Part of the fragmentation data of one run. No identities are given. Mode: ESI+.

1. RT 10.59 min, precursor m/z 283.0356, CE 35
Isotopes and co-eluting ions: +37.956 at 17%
m/z,Int.
185.025,100
147.095,24
214.891,8
265.254,3
266.120,3
130.060,2

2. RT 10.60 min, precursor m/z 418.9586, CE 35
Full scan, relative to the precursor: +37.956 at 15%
m/z,Int.
147.053,100
320.959,65
130.000,22
400.977,14
174.916,11
372.860,11
283.034,5
401.990,3
378.190,2

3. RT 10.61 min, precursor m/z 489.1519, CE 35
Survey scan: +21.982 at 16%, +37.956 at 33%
m/z,Int.
352.805,100
391.001,77
350.849,59
343.128,30
420.756,23
353.830,21
426.922,15
442.849,13
447.912,12
348.937,10
409.981,6
147.058,6
292.751,6
408.995,6
300.889,6
471.519,6
389.098,5
405.082,5
450.382,5
445.725,5
340.091,5
369.122,5
443.828,4
371.039,4
470.868,4
437.944,3
400.910,3
321.069,3
448.670,3
460.650,3
216.830,2
415.959,2

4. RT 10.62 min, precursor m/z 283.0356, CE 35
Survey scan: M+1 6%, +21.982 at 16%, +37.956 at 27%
m/z,Int.
185.103,100
214.779,51
147.093,25
265.023,4
265.986,3

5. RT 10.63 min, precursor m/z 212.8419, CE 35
m/z,Int.
194.153,100
88.071,83
195.149,65
184.859,59
126.877,55
177.953,51
166.994,46
130.857,37
69.077,36
169.121,30
181.150,30
170.997,30
157.000,29
184.079,20
133.081,19
128.892,18
81.030,15
143.177,15

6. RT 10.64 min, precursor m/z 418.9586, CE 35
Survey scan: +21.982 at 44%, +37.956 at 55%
m/z,Int.
147.084,100
321.116,52
372.826,25
130.045,22
174.875,13
350.919,13
334.863,12
374.810,10
401.003,8
282.757,6
298.709,3
332.942,3
402.040,3
212.892,3
318.989,2
376.940,2
339.102,2

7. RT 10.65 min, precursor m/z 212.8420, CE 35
m/z,Int.
194.944,100
181.125,61
127.128,60
166.904,58
170.908,53
193.876,50
129.034,45
196.198,37
112.966,29
185.089,16
132.940,16
156.933,15
69.080,15
165.819,12
177.136,12
99.080,11
86.007,10

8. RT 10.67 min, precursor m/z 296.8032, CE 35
m/z,Int.
212.848,100
176.864,2

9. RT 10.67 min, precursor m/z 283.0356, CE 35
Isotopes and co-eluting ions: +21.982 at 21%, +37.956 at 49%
m/z,Int.
214.872,100
185.014,58
147.096,14

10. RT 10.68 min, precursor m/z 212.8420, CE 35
m/z,Int.
202.999,100
171.928,99
135.079,86
170.971,56
121.096,33
167.991,33
152.058,14

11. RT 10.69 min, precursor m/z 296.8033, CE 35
m/z,Int.
212.797,100

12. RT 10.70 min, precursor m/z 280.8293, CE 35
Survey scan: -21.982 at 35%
m/z,Int.
212.846,100

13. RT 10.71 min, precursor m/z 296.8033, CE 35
m/z,Int.
212.807,100

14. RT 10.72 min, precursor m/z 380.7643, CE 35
m/z,Int.
296.814,100
212.850,8
334.844,3

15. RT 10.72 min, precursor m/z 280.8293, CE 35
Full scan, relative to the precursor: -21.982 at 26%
m/z,Int.
212.808,100

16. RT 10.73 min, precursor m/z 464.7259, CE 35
m/z,Int.
380.789,100

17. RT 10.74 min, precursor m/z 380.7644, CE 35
m/z,Int.
296.797,100
212.834,7

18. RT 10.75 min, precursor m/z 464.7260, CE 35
m/z,Int.
380.781,100

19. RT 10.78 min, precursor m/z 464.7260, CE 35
m/z,Int.
380.754,100

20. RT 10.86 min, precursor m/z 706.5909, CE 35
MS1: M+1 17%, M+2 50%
m/z,Int.
622.785,100
532.885,54
512.841,26
548.907,21
530.802,20
214.857,10
620.794,9
546.761,9
664.514,6
528.851,5
654.702,5
463.655,4
216.769,3
639.068,2

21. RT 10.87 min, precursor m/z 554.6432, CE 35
m/z,Int.
470.661,100
512.679,3

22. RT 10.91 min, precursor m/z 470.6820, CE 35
m/z,Int.
386.799,100

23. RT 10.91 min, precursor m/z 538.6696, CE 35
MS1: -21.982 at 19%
m/z,Int.
454.742,100
470.706,8

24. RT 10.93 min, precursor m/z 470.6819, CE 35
m/z,Int.
386.816,100

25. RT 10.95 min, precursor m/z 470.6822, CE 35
m/z,Int.
386.777,100

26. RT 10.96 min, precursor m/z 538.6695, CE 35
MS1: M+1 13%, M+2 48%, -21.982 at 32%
m/z,Int.
454.719,100
470.768,7

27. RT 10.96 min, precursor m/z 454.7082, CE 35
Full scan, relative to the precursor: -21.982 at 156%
m/z,Int.
370.836,100
386.772,19

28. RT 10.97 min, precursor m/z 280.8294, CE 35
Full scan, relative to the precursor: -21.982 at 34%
m/z,Int.
212.830,100

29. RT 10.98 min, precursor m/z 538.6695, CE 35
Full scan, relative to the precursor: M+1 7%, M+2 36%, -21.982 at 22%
m/z,Int.
454.776,100
470.768,8

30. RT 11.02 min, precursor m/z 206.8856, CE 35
m/z,Int.
122.830,100

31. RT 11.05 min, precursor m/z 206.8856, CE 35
m/z,Int.
122.844,100

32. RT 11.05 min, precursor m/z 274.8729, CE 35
m/z,Int.
190.845,100
206.775,60
122.859,30

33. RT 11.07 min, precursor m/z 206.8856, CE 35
m/z,Int.
122.838,100

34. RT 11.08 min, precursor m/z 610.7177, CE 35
m/z,Int.
526.458,100
525.460,20
442.662,7
291.045,6
524.124,6
527.192,4
505.037,4
458.809,3
436.687,3
412.929,2

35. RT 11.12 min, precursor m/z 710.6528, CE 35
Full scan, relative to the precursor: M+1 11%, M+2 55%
m/z,Int.
625.912,100
542.794,38
626.719,29
604.303,17
541.927,14
686.670,9
612.271,8
668.475,8
544.763,7
590.275,7
625.008,6
458.826,5
466.857,5
323.064,4
604.932,4
591.063,3
606.901,3
551.883,2
574.664,2

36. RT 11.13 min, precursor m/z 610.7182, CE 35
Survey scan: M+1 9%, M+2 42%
m/z,Int.
526.185,100
527.045,23
563.914,10
458.106,9
550.399,7
442.683,5
564.875,5
490.061,5
579.873,4
358.887,4
507.332,4
542.817,3
470.829,3
524.901,2

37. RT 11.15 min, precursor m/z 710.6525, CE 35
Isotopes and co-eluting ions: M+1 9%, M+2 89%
m/z,Int.
542.583,100
626.021,60
626.892,38
604.598,17
458.283,13
539.857,12
624.477,9
665.029,5
620.971,5
413.319,4
589.082,4
590.570,4
664.237,3
290.949,3
322.906,3
581.318,3
458.996,3
549.341,3
544.810,3

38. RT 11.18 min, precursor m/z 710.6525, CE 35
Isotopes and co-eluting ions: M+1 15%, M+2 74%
m/z,Int.
542.794,100
626.197,93
542.111,53
627.055,26
604.606,24
544.712,14
291.034,11
458.774,10
554.847,9
508.093,6
646.634,5
638.872,5
539.742,5
580.693,4
665.058,4
623.516,4
449.163,3
574.659,3
561.024,2

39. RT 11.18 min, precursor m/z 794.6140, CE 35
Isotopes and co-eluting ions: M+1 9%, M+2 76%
m/z,Int.
542.679,100
709.863,50
710.705,49
626.365,41
458.256,27
679.945,23
662.054,17
633.161,16
638.976,13
708.239,9
532.666,8
549.965,6
594.784,5
290.714,4
776.060,4
748.958,4
560.689,3
440.199,3
562.075,3
459.149,2
624.544,2

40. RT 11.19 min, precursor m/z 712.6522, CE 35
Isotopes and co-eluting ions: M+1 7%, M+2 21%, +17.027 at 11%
m/z,Int.
628.700,100
544.345,80
544.973,38
542.626,26
606.623,20
666.333,17
460.783,8
626.419,8
509.031,7
652.816,4
481.938,4
625.458,4
648.155,3
646.153,3
579.213,3
465.998,3

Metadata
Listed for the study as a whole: Petroselinum crispum, blank sample
Instrument: LTQ-FT (Thermo Fisher Scientific)
Sample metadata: cultivar: Paramount; tissue: root; treatment: cultivation shelf grown
Study: LC-MS analysis of parsley
